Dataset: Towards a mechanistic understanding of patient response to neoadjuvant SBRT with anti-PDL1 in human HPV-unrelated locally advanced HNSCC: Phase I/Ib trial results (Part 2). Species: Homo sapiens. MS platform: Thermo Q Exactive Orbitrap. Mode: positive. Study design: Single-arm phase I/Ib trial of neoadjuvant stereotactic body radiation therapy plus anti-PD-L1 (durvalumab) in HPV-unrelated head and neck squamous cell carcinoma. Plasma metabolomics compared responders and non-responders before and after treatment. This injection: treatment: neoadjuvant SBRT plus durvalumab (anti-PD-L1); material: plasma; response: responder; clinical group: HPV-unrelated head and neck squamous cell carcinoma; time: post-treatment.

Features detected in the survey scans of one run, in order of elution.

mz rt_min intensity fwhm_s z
142.967 0.87 5.2e4 45 -
202.029 0.87 5.2e4 5 -
129.018 0.87 5.0e4 3 -
434.991 0.87 4.9e4 17 -
417.962 0.87 4.2e4 4 -
113.071 0.88 1.7e5 55 -
236.074 0.88 1.0e5 21 -
119.049 0.88 8.1e4 2 -
708.038 0.88 7.4e4 18 -
85.028 0.88 2.9e4 7 -
130.123 0.88 3.8e4 3 -
101.011 0.89 5.0e4 4 -
213.185 0.89 3.3e4 4 -
100.039 0.90 6.5e4 53 -
112.076 0.90 3.7e4 5 -
160.097 0.90 3.6e4 3 -
235.169 0.90 3.4e4 4 -
141.102 0.91 5.4e4 24 -
98.096 0.91 5.2e4 30 -
143.107 0.91 3.8e4 3 -
190.050 0.91 3.1e4 4 -
101.060 0.91 7.5e4 63 -
107.019 0.91 7.0e4 4 -
142.086 0.91 5.0e4 55 -
99.080 0.91 3.9e4 5 -
69.994 0.91 3.5e4 2 -
172.977 0.92 3.2e5 25 -
86.060 0.92 2.5e5 54 -
348.013 0.92 1.4e5 26 -
103.095 0.92 1.1e5 23 -
127.075 0.92 6.9e4 15 -
133.097 0.92 5.1e4 4 -
137.964 0.92 4.2e4 3 -
220.051 0.92 3.9e4 48 -
132.048 0.92 3.8e4 38 -
155.070 0.92 3.5e4 10 -
200.996 0.92 3.5e4 4 -
127.039 0.92 4.1e4 13 -
190.987 0.92 3.8e4 7 -
303.023 0.92 3.3e4 4 -
125.529 0.93 4.1e4 2 -
692.018 0.93 3.6e4 3 -
172.018 0.93 3.3e4 2 -
393.001 0.94 9.9e4 24 -
214.003 0.94 9.7e4 12 -
137.079 0.94 6.6e4 7 -
79.018 0.94 6.6e4 41 -
127.123 0.94 6.0e4 23 -
336.018 0.94 6.0e4 41 -
132.035 0.94 5.5e4 8 -
158.117 0.94 5.2e4 26 -
128.107 0.94 4.8e4 26 -
87.044 0.94 4.6e4 54 -
252.943 0.94 4.3e4 5 -
168.123 0.94 4.0e4 12 -
69.070 0.94 3.7e4 6 -
339.011 0.94 3.6e4 3 -
223.096 0.94 3.5e4 2 -
716.022 0.94 3.4e4 3 -
353.045 0.94 3.8e4 6 -
236.957 0.95 1.6e5 31 -
116.524 0.95 5.7e4 7 -
201.972 0.95 5.2e4 49 -
477.103 0.96 6.1e4 11 -
345.018 0.96 4.8e4 26 -
139.087 0.96 4.0e4 5 -
101.096 0.96 3.5e4 6 -
326.937 0.96 3.3e4 2 -
355.043 0.96 4.7e4 32 -
179.093 0.96 4.4e4 2 -
143.107 0.96 4.0e4 2 -
273.931 0.96 3.6e4 4 -
630.107 0.96 3.3e4 2 -
112.520 0.97 1.5e5 6 -
370.023 0.97 1.4e5 33 -
92.071 0.97 4.8e4 7 -
101.011 0.97 4.1e4 9 -
152.995 0.97 4.1e4 4 -
175.511 0.97 2.5e5 17 -
691.011 0.97 5.0e4 22 -
160.097 0.97 4.3e4 17 -
130.123 0.97 3.5e4 2 -
199.180 0.98 3.7e4 4 -
120.102 0.99 6.5e4 16 -
138.480 0.99 4.1e4 6 -
359.007 0.99 3.1e4 7 -
174.112 0.99 2.6e4 2 -
124.097 0.99 3.0e4 4 -
101.509 1.00 1.3e5 53 -
196.045 1.00 3.3e4 4 -
195.087 1.00 3.0e4 3 -
397.071 1.00 6.9e4 22 -
228.232 1.00 4.1e4 5 -
122.547 1.01 6.7e4 5 -
75.063 1.01 3.1e4 4 -
209.153 1.01 3.1e4 3 -
508.992 1.01 2.9e4 3 -
83.068 1.03 6.7e4 23 -
102.508 1.03 4.3e4 12 -
73.065 1.03 4.2e4 47 -
252.943 1.03 3.8e4 9 -
128.071 1.03 3.8e4 13 -
153.998 1.03 3.5e4 13 -
83.085 1.03 3.2e4 21 -
339.038 1.03 2.9e4 3 -
241.216 1.03 2.8e4 7 -
112.519 1.03 1.7e5 3 -
276.144 1.03 1.5e5 3 -
100.014 1.03 1.4e5 54 -
237.954 1.03 1.4e5 28 -
176.013 1.03 1.2e5 46 -
489.958 1.03 1.1e5 28 -
194.117 1.03 1.1e5 5 -
142.123 1.03 6.5e4 25 -
493.965 1.03 6.3e4 22 -
335.018 1.03 5.7e4 32 -
117.980 1.03 4.5e4 18 -
189.959 1.03 4.4e4 4 -
716.022 1.03 4.2e4 5 -
130.123 1.03 4.1e4 13 -
135.927 1.03 3.9e4 5 -
352.046 1.03 3.6e4 7 -
301.141 1.03 3.6e4 9 -
156.077 1.03 3.0e4 5 -
358.021 1.03 2.9e4 7 -
369.024 1.04 1.5e5 30 -
101.011 1.04 5.0e4 12 -
157.994 1.04 4.9e4 8 -
244.997 1.04 3.6e4 13 -
235.169 1.04 3.0e4 2 -
247.143 1.04 3.0e4 3 -
195.962 1.04 2.6e4 3 -
162.149 1.04 9.7e4 22 -
143.118 1.04 9.1e4 22 -
122.060 1.04 3.8e4 49 -
509.990 1.04 3.7e4 5 -
192.967 1.04 3.2e4 3 -
133.097 1.04 2.7e4 3 -
79.042 1.05 3.8e5 23 -
488.960 1.05 8.1e4 22 -
520.956 1.05 3.8e4 14 -
445.969 1.05 3.5e4 13 -
179.093 1.05 3.2e4 4 -
492.967 1.05 4.9e4 19 -
69.994 1.05 3.7e4 26 -
143.107 1.05 3.3e4 14 -
234.133 1.06 4.4e4 16 -
198.052 1.06 3.4e4 2 -
166.004 1.06 3.2e4 5 -
202.996 1.07 2.9e4 2 -
181.026 1.07 9.9e4 8 -
351.019 1.07 9.5e4 16 -
154.050 1.07 9.5e4 5 -
118.028 1.07 4.8e4 3 -
70.492 1.07 3.4e4 2 -
483.981 1.07 3.3e4 8 -
121.023 1.07 2.6e4 3 -
123.080 1.07 2.4e4 3 -
104.107 1.08 3.3e5 24 -
87.092 1.08 2.4e5 32 -
125.107 1.08 1.6e5 23 -
145.134 1.08 1.1e5 22 -
122.547 1.08 8.7e4 4 -
132.035 1.08 6.2e4 3 -
146.081 1.08 5.5e4 23 -
172.152 1.08 4.3e4 20 -
213.185 1.08 3.7e4 3 -
102.535 1.08 3.5e4 3 -
126.091 1.08 3.2e4 5 -
290.978 1.08 3.2e4 4 -
157.097 1.08 3.1e4 8 -
199.180 1.08 3.3e4 3 -
223.096 1.09 3.1e4 3 -
218.138 1.09 2.4e5 4 -
81.053 1.09 1.6e5 24 -
112.520 1.09 1.4e5 3 -
388.046 1.09 7.9e4 29 -
174.012 1.10 4.3e4 14 -
354.284 1.10 4.1e4 44 -
311.895 1.10 3.8e4 7 -
187.126 1.12 4.8e4 55 -
117.965 1.12 3.3e4 5 -
227.200 1.12 3.1e4 4 -
434.991 1.12 3.0e4 3 -
212.944 1.12 2.9e4 3 -
237.020 1.13 3.8e4 4 -
242.034 1.13 6.8e4 15 -
128.071 1.13 4.0e4 7 -
139.087 1.13 3.3e4 14 -
187.981 1.13 2.9e4 5 -
185.154 1.13 2.7e4 3 -
378.040 1.14 1.2e5 33 -
135.926 1.14 5.1e4 21 -
484.979 1.14 4.6e4 24 -
486.960 1.14 4.0e4 22 -
236.947 1.14 3.8e4 11 -
252.943 1.14 3.7e4 22 -
508.992 1.14 3.2e4 6 -
112.520 1.15 1.6e5 3 -
99.014 1.15 6.3e4 22 -
155.993 1.15 3.8e4 2 -
92.503 1.15 2.9e4 2 -
201.008 1.15 1.4e5 19 -
171.138 1.15 2.9e4 7 -
124.039 1.16 3.1e4 8 -
235.169 1.16 3.1e4 5 -
163.971 1.16 2.9e4 2 -
169.997 1.16 2.9e4 2 -
112.520 1.16 1.4e5 7 -
192.967 1.16 2.9e4 2 -
170.949 1.16 2.7e4 4 -
490.958 1.17 2.8e4 6 -
285.909 1.17 2.7e4 4 -
101.011 1.17 5.6e4 6 -
241.216 1.17 2.9e4 7 -
126.091 1.17 2.9e4 4 -
79.498 1.18 1.1e5 52 -
144.043 1.18 2.8e4 8 -
185.114 1.19 4.7e4 10 -
114.971 1.19 2.8e4 2 -
213.941 1.19 2.7e4 3 -
144.138 1.19 1.1e5 21 -
136.925 1.19 4.5e4 45 -
187.931 1.19 4.0e4 21 -
99.080 1.19 3.3e4 13 -
173.983 1.19 2.7e4 3 -
326.937 1.19 2.6e4 5 -
161.128 1.19 2.6e4 3 -
102.013 1.20 1.1e5 45 -
97.040 1.20 3.0e4 7 -
130.008 1.20 3.1e5 46 -
127.075 1.20 5.4e4 3 -
153.936 1.20 5.2e4 22 -
133.530 1.20 3.8e4 6 -
306.917 1.20 3.2e4 13 -
127.087 1.20 3.1e4 12 -
391.986 1.20 2.8e4 2 -
445.969 1.22 3.5e4 14 -
307.889 1.22 3.5e4 6 -
113.518 1.22 2.7e4 3 -
224.076 1.22 7.6e4 11 -
179.093 1.22 3.7e4 14 -
237.020 1.22 3.2e4 4 -
75.935 1.22 3.2e4 27 -
252.071 1.23 6.5e4 11 -
155.993 1.23 5.1e4 8 -
116.082 1.23 3.8e4 9 -
353.045 1.23 3.6e4 11 -
166.004 1.23 3.5e4 2 -
339.011 1.23 3.5e4 6 -
335.908 1.23 3.4e4 3 -
213.185 1.23 2.9e4 2 -
168.123 1.23 2.8e4 5 -
94.545 1.23 2.6e4 2 -
373.015 1.23 8.4e4 40 -
101.010 1.23 4.9e4 21 -
98.071 1.24 8.6e4 23 -
127.074 1.24 4.1e4 8 -
330.915 1.24 3.1e4 4 -
181.122 1.24 3.1e4 5 -
138.055 1.24 2.9e4 11 -
292.912 1.24 2.8e4 4 -
112.075 1.24 2.7e4 5 -
77.999 1.25 3.7e4 18 -
117.965 1.26 2.8e4 3 -
75.055 1.27 2.4e5 47 -
126.103 1.27 1.2e5 17 -
91.050 1.27 2.3e4 4 -
134.928 1.27 1.3e5 51 -
368.996 1.27 3.7e4 7 -
173.117 1.27 3.4e4 6 -
159.006 1.27 3.3e4 6 -
509.990 1.27 3.2e4 8 -
195.962 1.27 3.1e4 16 -
508.993 1.27 3.0e4 4 -
249.943 1.27 2.9e4 4 -
210.009 1.27 2.8e4 4 -
310.898 1.27 2.8e4 2 -
170.949 1.27 2.8e4 3 -
468.964 1.27 2.6e4 3 -
139.112 1.28 2.9e4 8 -
94.065 1.28 2.8e4 5 -
160.986 1.29 4.0e4 11 -
352.045 1.29 3.3e4 15 -
227.200 1.29 2.8e4 10 -
153.033 1.30 3.0e4 5 -
88.004 1.30 2.9e4 5 -
214.938 1.30 2.6e4 2 -
355.024 1.30 1.2e5 37 -
326.937 1.30 3.7e4 5 -
290.977 1.31 3.5e4 6 -
520.956 1.31 2.9e4 2 -
110.009 1.31 2.3e4 2 -
126.055 1.32 2.4e4 2 -
70.029 1.32 5.1e4 13 -
109.101 1.32 4.7e4 57 -
213.185 1.32 2.7e4 4 -
108.517 1.33 3.6e5 49 -
195.138 1.33 2.5e4 4 -
143.997 1.33 9.7e4 53 -
109.022 1.33 7.0e4 16 -
180.950 1.33 4.0e4 12 -
335.908 1.33 3.2e4 7 -
168.123 1.33 3.1e4 4 -
310.898 1.33 2.7e4 3 -
213.941 1.33 2.6e4 3 -
128.118 1.34 5.1e4 44 -
123.080 1.34 3.0e4 8 -
91.050 1.34 2.3e4 5 -
103.087 1.35 6.8e4 22 -
99.055 1.35 6.7e4 60 -
111.092 1.35 5.6e4 25 -
325.881 1.35 3.6e4 11 -
142.097 1.35 3.3e4 10 -
212.944 1.35 2.9e4 2 -
221.994 1.35 2.7e4 7 -
153.127 1.35 2.7e4 9 -
293.911 1.35 2.7e4 3 -
237.020 1.35 2.6e4 4 -
173.978 1.35 2.5e4 2 -
160.097 1.35 2.2e4 3 -
117.970 1.35 3.3e5 49 -
132.531 1.35 2.8e5 3 -
120.024 1.35 2.6e5 46 -
148.018 1.35 1.6e5 46 -
122.547 1.35 9.3e4 2 -
119.081 1.35 7.5e4 16 -
117.066 1.35 5.1e4 37 -
155.993 1.35 5.1e4 10 -
100.087 1.35 5.0e4 12 -
171.959 1.35 4.8e4 45 -
102.508 1.35 4.1e4 23 -
187.981 1.35 2.8e4 3 -
118.527 1.35 2.7e4 5 -
198.978 1.35 2.7e4 2 -
234.956 1.35 2.7e4 3 -
215.010 1.35 2.4e4 6 -
110.522 1.36 9.1e4 31 -
102.066 1.36 4.1e4 40 -
133.530 1.36 4.1e4 3 -
182.947 1.36 3.3e4 9 -
86.084 1.36 3.2e4 13 -
163.970 1.36 2.9e4 9 -
175.985 1.36 2.6e4 3 -
158.972 1.36 7.3e4 47 -
170.961 1.36 2.8e4 12 -
339.011 1.36 2.7e4 5 -
114.967 1.36 2.3e4 3 -
99.014 1.37 6.7e4 4 -
153.998 1.38 5.6e4 16 -
176.983 1.38 2.7e4 5 -
112.076 1.38 2.4e4 3 -
149.953 1.39 1.1e5 12 -
169.960 1.39 2.7e4 6 -
190.993 1.39 9.1e4 14 -
167.963 1.39 4.8e4 18 -
153.948 1.39 4.1e4 13 -
223.096 1.39 2.8e4 8 -
144.043 1.39 2.5e4 3 -
155.933 1.39 2.5e4 2 -
116.082 1.39 2.1e4 4 -
135.927 1.40 2.3e4 3 -
109.019 1.40 2.1e4 3 -
109.515 1.41 1.5e5 42 -
162.998 1.41 1.3e5 20 -
192.976 1.42 1.1e5 14 -
141.979 1.42 4.7e4 6 -
114.967 1.42 2.3e4 2 -
101.012 1.42 5.6e4 21 -
88.004 1.42 3.1e4 5 -
112.520 1.43 1.3e5 22 -
194.975 1.43 8.1e4 12 -
99.014 1.43 7.1e4 7 -
156.966 1.43 4.4e4 31 -
101.096 1.43 2.5e4 5 -
190.979 1.44 2.3e5 15 -
133.975 1.44 1.9e5 51 -
151.950 1.44 6.4e4 15 -
330.915 1.44 4.0e4 10 -
99.092 1.44 3.0e4 5 -
187.981 1.44 2.9e4 4 -
198.978 1.44 2.7e4 5 -
94.065 1.44 2.7e4 5 -
185.128 1.44 2.6e4 2 -
509.991 1.44 2.6e4 4 -
202.996 1.44 2.4e4 4 -
97.065 1.44 2.6e4 4 -
167.977 1.45 6.2e4 19 -
122.547 1.45 6.1e4 7 -
177.956 1.45 3.0e4 9 -
172.018 1.45 4.5e4 41 -
359.007 1.45 4.1e4 19 -
139.112 1.45 2.9e4 10 -
161.969 1.46 3.3e5 52 -
118.967 1.46 1.9e5 51 -
163.965 1.46 1.3e5 47 -
127.972 1.46 7.7e4 50 -
138.986 1.46 7.4e4 21 -
157.122 1.46 3.7e4 7 -
241.216 1.46 2.9e4 7 -
